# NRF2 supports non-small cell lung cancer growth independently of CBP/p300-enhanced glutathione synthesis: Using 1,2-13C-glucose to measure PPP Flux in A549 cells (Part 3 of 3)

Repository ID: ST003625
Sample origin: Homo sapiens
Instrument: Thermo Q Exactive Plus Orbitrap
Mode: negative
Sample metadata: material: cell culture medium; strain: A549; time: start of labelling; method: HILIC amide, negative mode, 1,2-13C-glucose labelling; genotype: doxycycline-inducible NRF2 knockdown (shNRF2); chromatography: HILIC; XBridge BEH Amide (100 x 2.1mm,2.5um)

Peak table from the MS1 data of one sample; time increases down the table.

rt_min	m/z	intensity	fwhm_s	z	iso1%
4.54	248.846	1.0e5	3	-	-
4.55	106.040	4.7e5	2	-	-
4.55	99.924	3.0e5	2	-	-
4.55	354.086	8.7e4	5	-	-
4.56	407.416	3.4e5	5	-	-
4.56	169.877	2.2e5	9	-	-
4.56	414.743	1.2e5	10	-	-
4.57	416.748	2.5e5	1	-	-
4.57	248.960	1.3e5	5	-	-
4.57	271.547	1.3e5	2	-	-
4.57	116.923	2.0e5	6	-	-
4.57	358.944	8.8e4	6	-	-
4.57	116.968	2.1e5	4	-	-
4.57	62.003	2.0e5	4	-	-
4.57	363.068	1.7e5	7	-	-
4.57	154.994	1.3e5	7	-	-
4.57	249.100	1.1e5	4	-	-
4.57	141.070	1.0e5	4	-	-
4.57	504.760	9.7e4	2	-	-
4.57	155.063	9.7e4	4	-	-
4.57	342.925	9.3e4	2	-	-
4.57	194.993	8.7e4	4	-	-
4.58	407.751	1.5e5	6	-	-
4.58	97.039	9.9e4	4	-	-
4.59	310.036	1.5e5	11	-	-
4.59	611.126	1.5e5	7	2	74
4.59	198.983	1.4e5	7	-	-
4.59	414.409	1.2e5	7	-	-
4.59	378.318	1.2e5	5	-	-
4.60	423.741	1.1e5	11	-	-
4.61	276.941	1.6e5	13	-	-
4.61	109.039	2.5e5	3	-	-
4.61	124.050	1.1e5	2	-	-
4.61	215.030	1.1e5	2	-	-
4.61	105.045	9.6e4	2	-	-
4.61	155.007	8.6e4	4	-	-
4.62	124.000	2.2e5	21	-	-
4.62	199.378	1.0e5	1	-	-
4.62	248.846	9.5e4	4	-	-
4.62	245.026	9.2e4	5	-	-
4.62	255.686	1.6e5	4	-	-
4.63	228.704	6.9e5	4	-	-
4.63	213.707	4.3e5	3	3	35
4.63	407.081	3.5e5	10	-	-
4.63	244.036	2.9e5	4	-	-
4.63	237.952	2.6e5	35	-	-
4.63	387.036	2.5e5	4	2	48
4.63	125.899	2.5e5	5	-	-
4.63	229.694	1.9e5	1	-	-
4.63	321.566	1.8e5	6	-	-
4.63	245.036	1.7e5	3	-	-
4.63	256.020	1.4e5	2	-	-
4.63	267.030	1.3e5	6	-	-
4.63	165.050	1.3e5	4	-	-
4.63	235.697	1.2e5	5	-	-
4.63	364.831	9.4e4	2	-	-
4.63	369.726	9.4e4	4	-	-
4.63	376.547	1.1e6	5	2	26
4.63	343.059	5.2e5	5	2	48
4.63	277.074	4.7e5	4	2	41
4.63	99.924	3.1e5	11	-	-
4.63	269.026	2.0e5	2	-	-
4.63	284.920	1.2e5	16	-	-
4.63	234.958	1.2e5	12	-	-
4.63	365.279	1.0e5	3	-	-
4.64	237.030	9.7e5	6	3	48
4.64	174.946	6.2e5	60	-	-
4.64	184.380	5.0e5	6	-	-
4.64	244.692	4.1e5	3	-	-
4.64	276.342	1.4e5	6	3	60
4.64	249.099	1.0e5	3	-	-
4.64	415.017	1.0e5	2	-	-
4.64	347.044	9.5e4	8	-	-
4.64	155.063	9.2e4	3	-	-
4.65	229.039	1.5e5	6	-	-
4.65	299.069	1.1e5	4	-	-
4.65	384.032	1.5e5	3	-	-
4.65	391.389	1.1e5	6	-	-
4.65	187.045	9.9e4	4	-	-
4.65	228.370	1.4e6	5	-	-
4.65	192.911	8.8e5	37	-	-
4.65	95.951	7.6e5	40	-	-
4.65	244.357	6.9e5	6	-	-
4.65	273.883	6.6e5	29	-	-
4.65	123.901	6.6e5	26	-	-
4.65	350.861	6.1e5	36	-	-
4.65	384.061	5.7e5	7	3	51
4.65	565.605	5.4e5	6	2	77
4.65	78.958	4.5e5	44	-	-
4.65	133.013	4.1e5	15	-	-
4.65	321.064	3.8e5	4	-	-
4.65	311.020	3.8e5	12	-	-
4.65	209.040	3.1e5	6	-	-
4.65	199.043	3.0e5	1	3	61
4.65	274.881	2.9e5	36	-	-
4.65	368.058	2.7e5	5	2	41
4.65	255.080	2.5e5	4	2	32
4.65	282.550	2.1e5	1	-	-
4.65	731.116	2.0e5	5	1	52
4.65	270.889	1.9e5	9	-	-
4.65	295.018	1.8e5	3	-	-
4.65	373.051	1.7e5	4	-	-
4.65	378.814	1.7e5	6	-	-
4.65	174.933	1.5e5	17	-	-
4.65	171.873	1.3e5	6	-	-
4.65	161.913	1.3e5	7	-	-
4.65	133.923	1.1e5	8	-	-
4.65	155.007	1.0e5	9	-	-
4.65	124.990	8.9e4	5	-	-
4.66	184.714	2.7e5	4	-	-
4.66	125.899	2.0e5	4	-	-
4.66	384.730	1.5e5	3	-	-
4.66	364.828	1.0e5	3	-	-
4.66	297.153	9.7e4	4	-	-
4.66	269.360	1.2e5	7	-	-
4.66	576.596	1.1e5	7	-	-
4.67	178.972	2.6e5	20	-	-
4.67	254.959	1.9e5	37	-	-
4.67	290.894	1.7e5	12	-	-
4.67	143.915	1.4e5	6	-	-
4.67	414.039	1.0e5	7	-	-
4.68	362.071	1.1e5	7	-	-
4.68	505.422	1.0e5	6	-	-
4.68	282.299	2.4e5	3	-	-
4.69	210.900	2.3e5	42	-	-
4.69	116.886	2.1e5	3	-	-
4.69	505.088	1.1e5	12	-	-
4.69	248.847	1.0e5	6	-	-
4.69	194.818	9.7e4	5	-	-
4.69	295.920	9.0e4	6	-	-
4.69	373.553	8.4e4	3	-	-
4.69	131.034	8.4e4	19	-	-
4.70	94.979	1.2e6	14	-	-
4.70	142.016	1.1e6	5	-	-
4.70	121.028	6.0e5	78	-	-
4.70	115.920	3.1e5	20	-	-
4.70	60.019	2.5e5	2	-	-
4.70	116.923	1.8e5	3	-	-
4.70	252.924	1.1e5	11	-	-
4.70	343.046	9.4e4	3	-	-
4.70	370.061	8.9e4	4	-	-
4.70	176.842	8.8e4	5	-	-
4.70	352.928	8.5e4	17	-	-
4.70	65.013	1.6e6	2	-	-
4.71	372.560	1.8e5	3	2	51
4.71	577.097	9.6e4	3	-	-
4.71	116.888	1.3e5	1	-	-
4.72	114.933	1.3e6	4	-	-
4.72	112.954	6.4e5	40	-	-
4.72	196.903	6.3e5	37	-	-
4.72	169.877	2.4e5	20	-	-
4.72	116.968	2.3e5	3	-	-
4.72	116.923	2.1e5	4	-	-
4.72	217.011	1.7e5	2	-	-
4.72	368.871	1.3e5	1	-	-
4.72	238.950	1.1e5	26	-	-
4.72	249.101	1.1e5	5	-	-
4.72	185.045	1.0e5	7	-	-
4.72	246.937	9.6e4	27	-	-
4.72	155.063	9.3e4	3	-	-
4.72	60.031	1.7e5	3	-	-
4.73	60.019	2.2e5	2	-	-
4.73	376.390	1.3e5	4	-	-
4.73	60.014	1.2e5	9	-	-
4.74	369.726	8.6e4	3	-	-
4.74	378.815	1.1e5	4	-	-
4.74	194.914	1.0e5	2	-	-
4.75	106.040	1.1e6	1	-	-
4.75	109.040	2.6e5	1	-	-
4.76	541.444	9.0e4	2	-	-
4.77	372.320	9.2e4	3	-	-
4.77	134.894	7.0e5	11	-	-
4.77	173.003	3.6e5	1	-	-
4.77	116.971	2.6e5	1	-	-
4.77	130.956	2.0e5	1	-	-
4.77	136.891	2.0e5	7	-	-
4.77	303.013	1.9e5	2	-	-
4.77	220.971	1.6e5	2	-	-
4.77	175.001	1.2e5	4	-	-
4.77	141.022	9.2e4	11	-	-
4.77	141.070	8.7e4	3	-	-
4.78	391.717	3.1e5	8	-	-
4.78	60.019	2.0e5	1	-	-
4.78	116.968	1.9e5	3	-	-
4.78	60.031	1.5e5	3	-	-
4.78	249.100	8.7e4	3	-	-
4.78	378.564	1.5e5	2	-	-
4.79	293.787	1.3e5	6	-	-
4.79	271.798	2.3e5	5	-	-
4.79	293.536	2.2e5	6	-	-
4.79	390.047	1.7e5	8	-	-
4.79	193.035	9.4e4	13	-	-
4.80	116.923	1.9e5	4	-	-
4.80	116.933	4.6e5	12	-	-
4.80	392.051	2.7e5	5	3	35
4.80	379.065	2.6e5	3	-	-
4.80	289.083	1.6e5	3	-	-
4.80	292.284	1.4e5	6	-	-
4.80	260.550	1.4e5	2	-	-
4.80	248.846	9.4e4	4	-	-
4.80	282.545	1.5e6	9	2	35
4.80	288.040	1.1e6	8	2	25
4.80	288.291	8.4e5	8	-	-
4.80	566.598	7.7e5	7	2	39
4.80	362.399	4.8e5	7	3	88
4.80	389.713	2.7e5	3	-	-
4.80	385.393	2.0e5	8	-	-
4.80	184.380	1.9e5	2	-	-
4.80	382.401	1.1e5	3	-	-
4.80	234.872	8.9e4	8	-	-
4.80	194.817	8.3e4	6	-	-
4.81	577.087	2.6e5	1	2	66
4.81	271.547	2.4e5	6	-	-
4.81	288.909	2.0e5	35	-	-
4.81	383.071	1.9e5	5	-	-
4.81	283.788	1.9e5	4	-	-
4.81	283.297	1.7e5	5	-	-
4.81	76.969	1.5e5	33	-	-
4.81	318.409	1.3e5	2	-	-
4.81	277.043	1.2e5	2	-	-
4.81	303.746	9.5e4	3	-	-
4.81	137.026	8.7e4	10	-	-
4.81	284.047	8.6e4	3	-	-
4.81	325.311	9.5e4	2	-	-
4.81	324.914	9.1e4	6	-	-
4.82	282.796	1.2e6	8	-	-
4.82	283.538	3.0e5	7	-	-
4.82	292.034	1.6e5	6	-	-
4.82	222.366	1.3e5	2	-	-
4.82	248.987	1.3e5	15	-	-
4.82	155.007	1.0e5	8	-	-
4.82	155.063	9.4e4	4	-	-
4.82	65.013	1.6e6	2	-	-
4.82	566.097	1.1e6	8	-	-
4.82	385.058	5.0e5	8	-	-
4.82	62.003	2.0e5	7	-	-
4.82	272.049	1.0e5	4	-	-
4.82	333.072	1.0e5	5	-	-
4.83	249.100	8.9e4	5	-	-
4.83	510.763	1.9e5	2	-	-
4.83	382.820	1.9e5	7	-	-
4.83	390.381	1.2e5	6	-	-
4.84	278.042	1.2e5	3	-	-
4.84	428.838	1.0e5	5	-	-
4.84	333.407	8.7e4	5	-	-
4.84	95.980	9.4e4	4	-	-
4.84	255.196	8.7e4	11	-	-
4.85	60.014	9.5e4	4	-	-
4.85	123.901	6.1e5	10	-	-
4.85	140.985	3.1e5	52	-	-
4.85	196.909	2.0e5	12	-	-
4.85	116.968	1.7e5	5	-	-
4.85	234.921	1.6e5	12	-	-
4.85	155.007	1.1e5	3	-	-
4.86	114.934	1.4e6	5	-	-
4.86	118.926	8.2e5	62	-	-
4.86	116.933	4.0e5	3	-	-
4.86	391.908	1.7e5	2	-	-
4.86	116.923	1.6e5	7	-	-
4.86	351.860	1.6e5	7	-	-
4.86	143.020	1.2e5	6	-	-
4.86	197.902	1.0e5	25	-	-
4.86	352.858	9.4e4	9	-	-
4.86	99.924	3.0e5	11	-	-
4.86	167.877	2.8e5	32	-	-
4.86	347.735	2.3e5	2	3	49
4.86	125.899	2.0e5	8	-	-
4.86	370.869	1.9e5	20	-	-
4.86	292.284	1.3e5	1	-	-
4.86	392.386	1.2e5	2	-	-
4.86	297.153	9.3e4	8	-	-
4.86	194.817	9.0e4	5	-	-
4.86	248.846	8.9e4	5	-	-
4.87	288.793	1.2e5	3	-	-
4.87	369.726	1.1e5	6	-	-
4.87	95.979	8.8e4	10	-	-
4.88	61.971	1.9e5	4	-	-
4.88	378.815	8.6e4	14	-	-
4.88	125.899	1.9e5	4	-	-
4.88	116.969	1.5e5	1	-	-
4.89	106.040	6.3e5	1	-	-
4.89	68.013	2.1e5	3	-	-
4.89	92.024	8.8e4	3	-	-
4.90	62.003	2.2e5	3	-	-
4.90	273.891	1.6e5	8	-	-
4.91	184.937	1.8e5	59	-	-
4.91	110.024	8.5e4	12	-	-
4.91	155.007	1.1e5	7	-	-
4.91	62.984	8.5e4	19	-	-
4.92	337.906	4.6e5	90	-	-
4.92	311.169	1.6e5	32	-	-
4.92	137.026	9.1e4	4	-	-
4.92	114.934	1.1e6	5	-	-
4.92	94.979	1.1e6	2	-	-
4.92	142.016	4.7e5	13	-	-
4.92	60.019	2.3e5	2	-	-
4.92	217.011	1.7e5	3	-	-
4.92	365.064	1.2e5	6	-	-
4.92	194.915	1.0e5	4	-	-
4.92	248.846	9.1e4	3	-	-
4.92	194.817	8.7e4	3	-	-
4.93	60.001	1.6e5	2	-	-
4.93	154.994	1.2e5	19	-	-
4.93	97.039	1.2e5	3	-	-
4.93	92.024	1.2e5	2	-	-
4.94	306.251	9.5e4	6	-	-
4.95	106.040	7.7e5	1	-	-
4.95	109.040	2.4e5	2	-	-
4.95	125.899	2.1e5	5	-	-
4.96	115.039	5.2e5	91	-	-
4.96	116.968	1.6e5	5	-	-
4.96	306.452	1.2e5	2	-	-
4.96	278.042	9.6e4	4	-	-
4.96	155.063	8.9e4	5	-	-
4.96	241.181	8.3e4	36	-	-
4.97	94.979	1.1e6	3	-	-
4.97	292.892	3.1e5	49	-	-
4.97	392.908	9.6e4	3	-	-
4.97	518.419	8.5e4	6	-	-
4.98	116.886	1.7e5	4	-	-
4.98	381.882	1.5e5	6	-	-
4.98	248.846	9.0e4	4	-	-
4.98	65.013	1.6e6	3	-	-
4.98	292.034	1.0e5	2	-	-
4.99	106.040	4.6e5	2	-	-
5.00	394.057	1.1e5	5	-	-
5.00	65.013	1.4e6	2	1	5
5.01	125.899	1.8e5	3	-	-
5.01	311.049	1.0e5	1	-	-
5.02	94.979	1.2e6	5	-	-
5.02	116.933	4.3e5	11	-	-
5.02	99.924	2.7e5	4	-	-
5.02	243.702	1.5e5	3	-	-
5.02	389.063	1.4e5	4	-	-
5.02	116.968	1.6e5	3	-	-
5.02	383.819	1.5e5	8	-	-
5.03	62.003	1.9e5	2	-	-
5.03	125.899	1.7e5	3	-	-
5.03	155.063	1.0e5	3	-	-
5.03	116.923	1.7e5	7	-	-
5.04	60.019	2.2e5	2	-	-
5.04	420.903	1.2e5	7	-	-
5.04	518.419	1.1e5	5	3	76
5.04	244.357	8.5e4	11	-	-
5.04	512.093	8.5e4	8	-	-
5.04	106.040	6.1e5	2	-	-
5.04	68.013	2.8e5	1	-	-
5.04	306.452	1.1e5	5	-	-
5.04	384.061	9.3e4	3	-	-
5.05	65.013	1.6e6	3	-	-
5.05	310.849	1.1e5	4	-	-
5.05	283.046	2.5e5	4	-	-
5.05	116.923	1.6e5	10	-	-
5.05	391.717	1.4e5	4	-	-
5.07	287.912	9.6e4	7	-	-
5.07	279.000	8.6e4	4	-	-
5.07	234.872	8.4e4	24	-	-
5.08	271.547	1.1e5	1	-	-
5.08	155.063	9.9e4	3	-	-
5.08	62.003	2.5e5	3	-	-
5.08	116.968	1.8e5	3	-	-
5.08	103.955	9.9e4	7	-	-
5.08	197.997	8.4e4	8	-	-
5.09	94.979	1.3e6	11	-	-
5.09	383.317	6.4e5	12	-	-
5.09	383.568	2.7e5	8	-	-
5.09	139.937	1.1e5	15	-	-
5.09	65.013	1.3e6	2	-	-
5.09	310.902	4.8e5	63	-	-
5.09	116.933	4.1e5	3	-	-
5.09	286.912	3.7e5	47	-	-
5.09	248.960	9.9e4	4	-	-
5.09	364.889	8.8e4	10	-	-
5.09	194.896	8.4e4	12	-	-
5.10	313.931	9.5e5	61	-	-
5.10	388.813	2.6e5	3	-	-
5.10	379.065	1.0e5	2	-	-
5.10	283.788	1.0e5	2	-	-
5.10	250.695	8.8e4	6	-	-
5.10	165.021	8.5e4	38	-	-
5.10	114.934	1.2e6	4	-	-
5.10	99.924	2.8e5	20	-	-
5.10	116.886	1.9e5	2	-	-
5.10	76.969	1.3e5	12	-	-
5.10	248.846	9.3e4	2	-	-
5.10	123.901	6.0e5	12	-	-
5.10	116.930	3.7e5	2	-	-
5.10	120.021	3.7e5	6	-	-
5.10	125.899	2.6e5	4	-	-
5.10	310.648	1.3e5	3	-	-
5.10	248.987	1.1e5	4	-	-
5.11	210.931	6.5e5	64	-	-
5.11	116.969	1.3e5	2	-	-
5.11	336.899	1.1e5	13	-	-
5.11	126.055	9.4e4	20	-	-
5.11	186.933	9.0e4	46	-	-
5.12	106.040	6.8e5	1	-	-
5.12	109.039	2.1e5	2	-	-
5.12	154.996	9.1e4	15	-	-
5.13	169.877	2.1e5	29	-	-
